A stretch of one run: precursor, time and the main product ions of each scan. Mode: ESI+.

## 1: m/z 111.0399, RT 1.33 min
#1 100.030 (100.0)
#2 99.013 (67.0)
#3 97.027 (64.9)
#4 88.034 (59.8)
#5 88.021 (53.6)
#6 107.055 (41.2)
#7 90.997 (35.1)
#8 96.010 (27.8)
#9 107.997 (11.3)

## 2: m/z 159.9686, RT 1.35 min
#1 159.968 (100.0)
#2 97.967 (55.5)
#3 115.063 (50.4)
#4 115.977 (38.6)
#5 141.965 (25.2)
#6 145.088 (23.5)

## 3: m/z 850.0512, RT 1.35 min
#1 807.986 (100.0)
#2 563.967 (77.4)
#3 355.956 (66.9)
#4 173.992 (56.5)
#5 675.982 (56.5)
#6 330.089 (55.7)
#7 736.579 (54.8)
#8 390.980 (52.2)
#9 318.920 (42.6)
#10 570.926 (40.0)
#11 299.989 (38.3)
#12 210.915 (37.4)
#13 613.821 (37.4)
#14 344.864 (36.5)
#15 808.993 (36.5)
#16 850.049 (36.5)
#17 380.047 (34.8)
#18 348.087 (33.0)

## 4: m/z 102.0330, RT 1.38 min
#1 97.029 (100.0)
#2 88.026 (49.0)
#3 79.017 (20.4)

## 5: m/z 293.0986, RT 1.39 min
#1 160.060 (100.0)
#2 132.065 (44.8)
#3 163.028 (17.7)
#4 225.064 (16.8)
#5 191.880 (16.5)
#6 261.908 (14.8)
#7 133.893 (13.9)
#8 120.080 (13.5)
#9 161.070 (13.5)
#10 133.068 (12.9)
#11 269.102 (12.9)
#12 247.224 (11.6)
#13 276.143 (10.6)
#14 234.030 (9.4)
#15 136.062 (4.5)
#16 162.020 (3.2)

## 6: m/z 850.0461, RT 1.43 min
#1 807.995 (100.0)
#2 371.025 (28.5)
#3 339.949 (25.7)
#4 315.065 (24.8)
#5 246.999 (22.4)
#6 676.005 (22.4)
#7 246.908 (21.0)
#8 656.991 (20.6)
#9 787.766 (20.6)
#10 656.002 (20.1)
#11 850.039 (18.7)
#12 809.007 (17.8)
#13 809.988 (17.8)
#14 586.078 (17.3)
#15 543.944 (16.8)
#16 565.973 (16.8)
#17 746.073 (16.8)
#18 604.201 (16.4)

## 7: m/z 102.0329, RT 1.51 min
#1 88.021 (100.0)
#2 90.527 (47.0)
#3 97.031 (43.4)
#4 99.530 (38.0)

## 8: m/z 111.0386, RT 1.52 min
#1 99.012 (100.0)
#2 87.004 (91.9)
#3 100.030 (83.8)
#4 88.021 (64.8)
#5 99.945 (63.5)
#6 97.109 (27.0)
#7 86.039 (17.6)

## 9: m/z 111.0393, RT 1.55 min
#1 98.511 (100.0)
#2 87.002 (47.7)
#3 99.015 (34.9)
#4 108.549 (25.2)
#5 108.535 (24.4)
#6 99.533 (19.0)
#7 91.165 (8.5)
#8 99.514 (5.0)

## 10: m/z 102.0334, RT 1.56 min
#1 88.024 (100.0)
#2 90.524 (40.1)
#3 99.528 (36.3)
#4 90.434 (28.0)

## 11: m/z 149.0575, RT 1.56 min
#1 120.039 (100.0)
#2 105.038 (82.0)
#3 84.956 (77.0)
#4 131.974 (55.8)
#5 130.967 (32.8)

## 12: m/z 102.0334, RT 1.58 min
#1 88.023 (100.0)
#2 79.019 (55.2)

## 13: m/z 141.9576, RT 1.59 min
#1 125.093 (100.0)
#2 113.101 (78.4)

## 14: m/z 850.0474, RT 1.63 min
#1 808.003 (100.0)
#2 850.036 (78.3)
#3 249.907 (53.5)
#4 744.655 (49.6)
#5 276.982 (48.8)
#6 590.852 (48.1)
#7 539.234 (44.2)
#8 810.972 (41.9)
#9 808.246 (38.8)
#10 817.052 (38.0)
#11 325.084 (37.2)
#12 561.027 (36.4)
#13 273.026 (35.7)
#14 460.902 (34.9)
#15 81.030 (34.1)
#16 589.007 (33.3)
#17 808.983 (33.3)
#18 607.969 (30.2)

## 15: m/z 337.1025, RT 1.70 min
#1 337.100 (100.0)
#2 303.009 (39.0)
#3 218.001 (30.8)
#4 274.009 (28.7)
#5 196.070 (28.2)
#6 335.179 (25.6)
#7 311.989 (24.6)
#8 233.049 (23.1)
#9 300.137 (20.5)
#10 318.263 (17.9)
#11 318.306 (16.9)
#12 229.087 (12.8)

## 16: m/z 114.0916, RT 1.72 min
#1 114.090 (100.0)
#2 97.068 (74.8)

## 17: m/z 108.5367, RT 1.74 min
#1 98.511 (100.0)
#2 96.009 (43.1)
#3 87.004 (26.4)
#4 98.543 (13.4)
#5 98.639 (12.2)
#6 99.849 (8.9)
#7 98.967 (6.1)

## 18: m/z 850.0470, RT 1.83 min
#1 807.990 (100.0)
#2 808.975 (45.0)
#3 439.985 (38.3)
#4 339.953 (37.6)
#5 279.905 (32.9)
#6 801.191 (31.5)
#7 534.936 (30.2)
#8 846.712 (29.5)
#9 573.979 (28.9)
#10 725.774 (28.9)
#11 441.993 (26.9)
#12 310.102 (24.8)
#13 522.966 (24.8)
#14 604.904 (24.2)
#15 451.962 (22.8)
#16 809.026 (22.8)
#17 847.933 (20.1)
#18 472.139 (18.8)

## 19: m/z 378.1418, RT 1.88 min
#1 199.061 (100.0)
#2 122.080 (45.0)
#3 125.030 (45.0)
#4 287.152 (45.0)
#5 376.135 (44.3)
#6 139.076 (43.5)
#7 180.089 (43.5)
#8 194.963 (38.9)
#9 181.061 (36.6)
#10 363.304 (33.6)
#11 181.093 (32.1)
#12 199.104 (31.3)
#13 207.093 (29.8)
#14 265.060 (26.7)
#15 303.092 (26.0)
#16 217.080 (24.4)
#17 229.822 (4.6)

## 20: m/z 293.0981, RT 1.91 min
#1 160.060 (100.0)
#2 132.067 (65.7)
#3 136.074 (40.0)
#4 137.098 (36.0)
#5 277.154 (34.3)
#6 182.076 (33.2)
#7 99.076 (32.6)
#8 139.041 (32.0)
#9 257.111 (31.4)
#10 147.041 (30.9)
#11 193.094 (30.9)
#12 114.075 (30.3)
#13 188.077 (29.1)
#14 208.073 (29.1)
#15 247.111 (26.9)
#16 250.935 (26.3)
#17 189.049 (25.1)
#18 153.092 (24.6)

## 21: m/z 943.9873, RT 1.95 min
#1 943.990 (100.0)
#2 467.210 (28.7)
#3 733.092 (26.5)
#4 919.080 (24.2)
#5 437.919 (23.8)
#6 254.158 (23.3)
#7 687.460 (21.5)
#8 308.082 (20.6)
#9 863.874 (20.6)
#10 565.991 (18.4)
#11 663.093 (17.5)
#12 193.879 (17.0)
#13 838.725 (17.0)
#14 794.957 (15.2)
#15 339.931 (14.8)
#16 593.997 (14.4)
#17 634.145 (12.6)
#18 725.998 (11.2)

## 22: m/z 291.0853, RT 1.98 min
#1 139.038 (100.0)
#2 165.055 (70.8)
#3 257.145 (68.0)
#4 179.074 (65.0)
#5 134.054 (61.2)
#6 249.944 (61.2)
#7 188.070 (60.2)
#8 109.063 (57.3)
#9 289.129 (57.3)
#10 161.062 (53.4)
#11 182.073 (52.4)
#12 205.018 (51.5)
#13 84.082 (50.5)
#14 164.045 (48.5)
#15 166.081 (48.5)
#16 241.002 (47.6)
#17 160.061 (44.7)
#18 132.059 (42.7)

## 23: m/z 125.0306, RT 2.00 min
#1 125.031 (100.0)
#2 101.037 (42.8)

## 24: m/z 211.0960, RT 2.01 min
#1 192.101 (100.0)
#2 195.060 (88.9)
#3 136.075 (71.4)
#4 149.061 (63.5)
#5 164.076 (63.5)
#6 169.084 (61.9)
#7 194.018 (41.3)

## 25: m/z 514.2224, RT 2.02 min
#1 183.113 (100.0)
#2 400.678 (67.6)
#3 469.986 (67.6)
#4 453.231 (56.7)
#5 460.280 (55.9)
#6 511.218 (54.1)
#7 173.073 (50.4)
#8 225.111 (48.7)
#9 281.150 (48.7)
#10 311.262 (48.7)
#11 497.215 (47.8)
#12 391.185 (45.0)
#13 307.130 (43.2)
#14 508.247 (42.3)
#15 483.149 (41.4)
#16 130.047 (40.6)
#17 331.043 (36.9)
#18 390.886 (35.1)

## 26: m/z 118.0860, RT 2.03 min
#1 118.088 (100.0)
#2 98.960 (27.0)

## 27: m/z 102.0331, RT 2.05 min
#1 88.024 (100.0)
#2 91.031 (33.2)
#3 97.033 (27.5)

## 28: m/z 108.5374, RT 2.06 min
#1 98.510 (100.0)
#2 90.945 (62.4)
#3 96.012 (54.2)
#4 106.515 (45.0)
#5 99.981 (20.2)

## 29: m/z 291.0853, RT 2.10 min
#1 165.055 (100.0)
#2 86.057 (89.4)
#3 166.057 (77.6)
#4 147.046 (73.4)
#5 174.050 (70.2)
#6 185.115 (64.9)
#7 179.068 (63.8)
#8 247.099 (63.8)
#9 123.041 (59.6)
#10 129.072 (58.5)
#11 160.061 (58.5)
#12 173.940 (57.4)
#13 139.039 (56.4)
#14 101.069 (54.2)
#15 161.060 (52.1)
#16 180.070 (52.1)
#17 240.056 (48.9)
#18 250.045 (48.9)

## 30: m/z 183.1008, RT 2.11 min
#1 165.093 (100.0)
#2 183.099 (74.0)
#3 125.059 (63.8)
#4 159.969 (63.3)
#5 152.029 (39.6)
#6 150.055 (38.4)
#7 177.978 (35.0)
#8 153.053 (34.5)
#9 141.973 (33.9)
#10 95.085 (32.8)
#11 137.084 (32.8)
#12 158.982 (32.2)
#13 159.999 (32.2)
#14 99.043 (31.6)
#15 168.996 (30.5)
#16 173.060 (29.4)
#17 125.027 (28.2)
#18 113.969 (27.1)

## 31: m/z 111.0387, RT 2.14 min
#1 99.010 (100.0)
#2 87.004 (87.2)
#3 96.007 (69.8)
#4 111.038 (59.3)
#5 94.064 (7.0)

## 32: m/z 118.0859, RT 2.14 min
#1 118.086 (100.0)
#2 98.955 (26.2)

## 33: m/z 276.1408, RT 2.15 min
#1 116.033 (100.0)
#2 258.125 (82.8)
#3 132.066 (80.3)
#4 246.914 (70.4)
#5 99.043 (69.2)
#6 162.038 (66.7)
#7 213.106 (66.7)
#8 179.081 (65.4)
#9 192.942 (64.2)
#10 223.099 (60.5)
#11 139.074 (54.3)
#12 230.123 (54.3)
#13 232.875 (54.3)
#14 143.081 (53.1)
#15 221.120 (39.5)

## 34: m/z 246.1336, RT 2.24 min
#1 132.031 (100.0)
#2 246.131 (71.6)
#3 211.129 (33.3)
#4 103.061 (28.4)
#5 219.153 (27.4)
#6 200.121 (26.4)
#7 231.122 (26.4)
#8 209.152 (25.4)
#9 112.046 (22.4)
#10 150.094 (22.4)
#11 228.071 (21.9)
#12 218.274 (20.9)
#13 111.076 (18.4)
#14 177.084 (18.4)
#15 218.930 (15.4)
#16 212.133 (13.4)

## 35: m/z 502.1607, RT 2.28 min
#1 502.162 (100.0)
#2 346.301 (47.1)
#3 133.048 (38.5)
#4 303.130 (38.0)
#5 139.072 (31.6)
#6 156.041 (30.5)
#7 415.160 (29.4)
#8 431.140 (28.3)
#9 317.080 (26.2)
#10 212.084 (25.7)
#11 224.066 (25.7)
#12 283.144 (25.7)
#13 425.258 (25.1)
#14 266.126 (23.5)
#15 183.054 (23.0)
#16 187.089 (22.5)
#17 257.063 (22.5)
#18 318.082 (21.4)

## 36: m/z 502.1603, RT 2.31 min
#1 502.160 (100.0)
#2 268.131 (21.0)
#3 317.070 (20.7)
#4 467.757 (19.5)
#5 149.012 (18.6)
#6 449.220 (16.0)
#7 263.122 (14.8)
#8 187.094 (14.2)
#9 119.046 (13.6)
#10 352.111 (12.7)
#11 283.146 (12.1)
#12 289.095 (12.1)
#13 456.131 (11.5)
#14 459.048 (11.5)
#15 486.138 (11.2)
#16 421.107 (10.9)
#17 352.686 (9.8)
#18 189.115 (9.2)

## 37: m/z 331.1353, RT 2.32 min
#1 331.136 (100.0)
#2 149.059 (11.8)
#3 167.069 (7.4)
#4 137.060 (6.2)
#5 279.124 (4.9)
#6 203.206 (4.6)
#7 116.071 (4.1)
#8 136.075 (4.0)
#9 109.061 (4.0)
#10 246.187 (4.0)
#11 296.145 (3.7)
#12 211.074 (3.6)
#13 299.077 (3.5)
#14 153.048 (3.4)
#15 201.124 (3.4)
#16 258.068 (3.3)
#17 179.108 (3.2)
#18 278.128 (3.2)

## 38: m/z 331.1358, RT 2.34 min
#1 331.137 (100.0)
#2 167.069 (21.8)
#3 137.058 (17.7)
#4 149.058 (11.1)
#5 200.104 (5.6)
#6 148.925 (5.2)
#7 255.100 (4.7)
#8 149.085 (4.6)
#9 161.060 (4.6)
#10 216.241 (4.6)
#11 257.095 (4.4)
#12 107.043 (4.3)
#13 170.065 (4.3)
#14 188.066 (4.3)
#15 183.084 (4.2)
#16 179.068 (4.0)
#17 168.067 (3.7)
#18 186.082 (3.7)

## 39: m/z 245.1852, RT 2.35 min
#1 86.097 (100.0)
#2 99.045 (86.7)
#3 153.088 (78.1)
#4 103.057 (60.2)
#5 76.041 (56.2)
#6 149.058 (54.7)
#7 99.080 (50.0)
#8 197.115 (49.2)
#9 229.145 (47.7)
#10 167.071 (46.1)
#11 186.136 (46.1)
#12 209.152 (46.1)
#13 227.171 (41.4)
#14 151.041 (39.1)
#15 175.106 (37.5)
#16 147.125 (36.7)
#17 132.022 (35.2)
#18 130.068 (33.6)

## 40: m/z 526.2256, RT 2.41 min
#1 311.126 (100.0)
#2 347.148 (92.8)
#3 195.095 (75.7)
#4 345.129 (73.9)
#5 523.667 (71.2)
#6 256.146 (65.8)
#7 381.005 (61.3)
#8 211.074 (60.4)
#9 294.119 (58.5)
#10 295.153 (56.7)
#11 253.083 (55.9)
#12 270.166 (55.9)
#13 207.080 (52.2)
#14 233.094 (52.2)
#15 257.110 (52.2)
#16 427.145 (51.4)
#17 283.016 (47.8)
#18 471.064 (46.9)

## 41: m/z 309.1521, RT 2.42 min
#1 291.145 (100.0)
#2 173.079 (58.0)
#3 111.045 (55.5)
#4 203.099 (51.0)
#5 217.106 (39.0)
#6 155.074 (36.0)
#7 129.055 (32.5)
#8 149.070 (31.0)
#9 147.080 (30.0)
#10 185.109 (29.5)
#11 202.089 (29.0)
#12 199.099 (27.5)
#13 263.177 (27.0)
#14 204.089 (26.5)
#15 265.138 (24.0)
#16 115.069 (23.0)
#17 243.035 (22.5)
#18 169.042 (22.0)

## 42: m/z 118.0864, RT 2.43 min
#1 118.086 (100.0)
#2 117.069 (15.4)
#3 118.383 (14.3)

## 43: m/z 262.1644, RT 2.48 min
#1 243.122 (100.0)
#2 156.091 (91.6)
#3 116.073 (90.1)
#4 251.213 (83.1)
#5 233.061 (74.6)
#6 190.106 (71.9)
#7 210.157 (71.9)
#8 139.076 (70.5)
#9 167.105 (70.5)
#10 180.131 (62.0)
#11 223.017 (60.6)
#12 99.045 (59.2)
#13 207.136 (46.5)
#14 209.115 (38.0)
#15 188.973 (22.5)

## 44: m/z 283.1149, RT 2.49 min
#1 283.118 (100.0)
#2 197.127 (59.0)
#3 274.108 (59.0)
#4 209.127 (55.8)
#5 228.083 (54.1)
#6 197.081 (52.4)
#7 135.113 (47.5)
#8 247.132 (45.1)
#9 264.123 (43.4)
#10 247.240 (41.8)
#11 167.071 (38.5)
#12 281.127 (37.7)
#13 195.174 (36.9)
#14 250.121 (36.9)
#15 239.146 (36.1)
#16 121.061 (34.4)
#17 265.252 (31.2)
#18 267.152 (28.7)

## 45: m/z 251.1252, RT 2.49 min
#1 251.126 (100.0)
#2 234.989 (54.4)
#3 101.065 (48.2)
#4 234.097 (45.5)
#5 120.083 (40.2)
#6 234.179 (40.2)
#7 235.157 (40.2)
#8 199.149 (37.5)
#9 235.211 (36.6)
#10 215.041 (27.7)
#11 122.073 (26.8)

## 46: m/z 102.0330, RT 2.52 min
#1 90.023 (100.0)
#2 88.024 (90.3)
#3 79.017 (72.2)
#4 90.527 (52.8)
#5 99.625 (52.8)

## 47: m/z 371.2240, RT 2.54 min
#1 371.224 (100.0)
#2 211.181 (48.3)
#3 281.060 (46.2)
#4 133.089 (45.5)
#5 86.095 (44.8)
#6 89.061 (41.4)
#7 335.175 (38.6)
#8 204.131 (37.9)
#9 221.129 (37.2)
#10 230.105 (37.2)
#11 237.075 (35.9)
#12 153.092 (35.2)
#13 177.108 (35.2)
#14 325.987 (31.0)
#15 327.133 (29.7)
#16 336.148 (29.7)
#17 205.050 (28.3)
#18 355.162 (28.3)

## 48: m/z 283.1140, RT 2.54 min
#1 283.115 (100.0)
#2 237.059 (24.4)
#3 123.121 (23.4)
#4 156.078 (21.1)
#5 101.055 (20.8)
#6 151.102 (18.2)
#7 247.139 (17.9)
#8 184.137 (17.5)
#9 206.070 (16.9)
#10 233.155 (16.9)
#11 149.097 (16.6)
#12 261.059 (16.6)
#13 155.066 (16.2)
#14 281.090 (15.9)
#15 267.162 (14.0)
#16 192.148 (10.4)
#17 211.086 (10.1)
#18 277.038 (9.7)

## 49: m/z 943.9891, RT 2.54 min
#1 943.994 (100.0)
#2 216.024 (34.4)
#3 428.165 (33.8)
#4 173.128 (32.8)
#5 544.236 (29.8)
#6 609.165 (29.8)
#7 639.247 (28.3)
#8 165.050 (26.3)
#9 247.136 (26.3)
#10 292.115 (24.7)
#11 549.144 (24.7)
#12 616.271 (24.7)
#13 478.210 (24.2)
#14 228.008 (22.7)
#15 531.021 (22.7)
#16 653.148 (22.7)
#17 512.045 (22.2)
#18 547.734 (22.2)

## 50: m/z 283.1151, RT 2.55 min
#1 283.115 (100.0)
#2 265.143 (32.7)
#3 261.233 (24.9)
#4 247.177 (21.7)
#5 265.209 (19.4)
#6 191.066 (18.8)
#7 229.120 (18.4)
#8 251.084 (18.4)
#9 151.099 (17.8)
#10 249.185 (17.8)
#11 260.090 (17.2)
#12 250.033 (16.8)
#13 97.029 (16.5)
#14 151.075 (15.5)
#15 105.069 (15.2)
#16 115.080 (15.2)
#17 198.182 (15.2)
#18 231.107 (15.2)

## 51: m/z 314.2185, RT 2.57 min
#1 149.065 (100.0)
#2 297.185 (75.4)
#3 165.094 (68.7)
#4 89.060 (65.2)
#5 288.896 (62.7)
#6 297.906 (53.4)
#7 281.173 (52.5)
#8 103.071 (49.1)
#9 128.114 (45.8)
#10 177.081 (44.9)
#11 298.192 (43.2)
#12 219.133 (40.7)
#13 247.090 (37.3)
#14 150.065 (36.5)
#15 296.059 (36.5)
#16 216.972 (33.9)
#17 235.129 (33.9)
#18 279.091 (33.1)

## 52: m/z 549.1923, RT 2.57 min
#1 549.187 (100.0)
#2 527.486 (61.1)
#3 247.934 (55.0)
#4 335.077 (53.4)
#5 357.192 (52.7)
#6 187.037 (45.8)
#7 311.140 (45.0)
#8 379.060 (44.3)
#9 147.116 (41.2)
#10 303.103 (40.5)
#11 125.096 (39.7)
#12 204.080 (38.2)
#13 526.996 (38.2)
#14 277.145 (37.4)
#15 480.744 (37.4)
#16 191.061 (36.6)
#17 335.114 (35.9)
#18 370.130 (35.9)

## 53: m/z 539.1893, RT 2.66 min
#1 539.183 (100.0)
#2 377.158 (25.0)
#3 358.056 (20.9)
#4 309.141 (20.3)
#5 341.193 (20.3)
#6 349.029 (19.2)
#7 176.043 (18.6)
#8 165.030 (18.0)
#9 180.062 (18.0)
#10 307.110 (17.4)
#11 388.120 (17.4)
#12 175.037 (15.7)
#13 466.171 (15.7)
#14 153.053 (15.4)
#15 325.098 (15.4)
#16 375.142 (15.4)
#17 252.067 (15.1)
#18 359.138 (15.1)

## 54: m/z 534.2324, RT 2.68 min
#1 481.188 (100.0)
#2 137.060 (99.1)
#3 315.119 (85.4)
#4 273.105 (65.5)
#5 271.092 (61.2)
#6 210.062 (58.6)
#7 274.105 (58.6)
#8 277.115 (56.1)
#9 453.193 (56.1)
#10 183.084 (55.2)
#11 297.111 (53.5)
#12 150.060 (50.9)
#13 209.101 (50.9)
#14 302.190 (50.9)
#15 434.225 (48.3)
#16 161.057 (46.6)
#17 179.068 (46.6)
#18 255.091 (45.7)

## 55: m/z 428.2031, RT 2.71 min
#1 184.070 (100.0)
#2 101.069 (69.1)
#3 226.100 (54.5)
#4 185.075 (53.6)
#5 274.121 (50.9)
#6 270.189 (50.0)
#7 187.065 (48.2)
#8 393.066 (46.4)
#9 120.083 (45.5)
#10 244.124 (45.5)
#11 408.214 (44.6)
#12 227.102 (41.8)
#13 423.125 (41.8)
#14 192.909 (39.1)
#15 110.071 (36.4)
#16 397.184 (36.4)
#17 337.071 (34.5)
#18 105.108 (31.8)

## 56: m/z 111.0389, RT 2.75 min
#1 87.004 (100.0)
#2 97.033 (53.5)
#3 96.006 (50.0)

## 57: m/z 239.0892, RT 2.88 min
#1 239.087 (100.0)
#2 192.100 (36.5)
#3 120.080 (19.2)
#4 166.084 (15.0)
#5 123.081 (14.4)
#6 119.085 (14.0)
#7 203.045 (13.8)
#8 177.111 (12.2)
#9 164.102 (11.2)
#10 221.106 (10.8)
#11 195.119 (10.0)
#12 157.093 (9.6)
#13 166.153 (2.8)
#14 139.037 (2.4)

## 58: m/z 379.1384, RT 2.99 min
#1 181.055 (100.0)
#2 155.074 (45.5)
#3 259.085 (42.8)
#4 170.099 (39.6)
#5 205.030 (37.0)
#6 177.052 (36.4)
#7 361.114 (36.4)
#8 111.099 (35.1)
#9 165.053 (34.4)
#10 178.099 (33.8)
#11 199.113 (33.1)
#12 239.096 (33.1)
#13 327.076 (33.1)
#14 361.870 (31.8)
#15 209.058 (31.2)
#16 293.023 (31.2)
#17 331.155 (30.5)
#18 279.157 (29.9)

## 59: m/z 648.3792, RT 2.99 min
#1 133.085 (100.0)
#2 648.383 (99.5)
#3 631.355 (67.0)
#4 199.092 (36.2)
#5 177.119 (34.0)
#6 303.089 (34.0)
#7 199.057 (30.9)
#8 151.099 (30.3)
#9 415.201 (29.2)
#10 89.056 (28.7)
#11 303.113 (28.7)
#12 155.070 (28.2)
#13 202.114 (27.1)
#14 254.057 (27.1)
#15 443.081 (27.1)
#16 239.127 (26.6)
#17 305.145 (26.6)
#18 217.095 (26.1)

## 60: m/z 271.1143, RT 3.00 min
#1 271.115 (100.0)
#2 206.153 (24.1)
#3 131.090 (21.5)
#4 200.110 (20.4)
#5 258.055 (20.0)
#6 111.114 (19.3)
#7 255.126 (17.7)
#8 257.085 (17.7)
#9 203.057 (17.4)
#10 262.298 (16.6)
#11 167.089 (16.2)
#12 261.969 (15.5)
#13 242.091 (14.3)
#14 191.174 (13.6)
#15 249.028 (13.6)
#16 221.059 (12.8)
#17 244.037 (12.1)
#18 224.143 (11.7)

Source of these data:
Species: Homo sapiens
MS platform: maXis
Material: skin swab, Face
Treatment: personal products resumed
Method: C18 positive ESI, maXis Q-TOF
Time: week 8.5
Clinical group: healthy
Title: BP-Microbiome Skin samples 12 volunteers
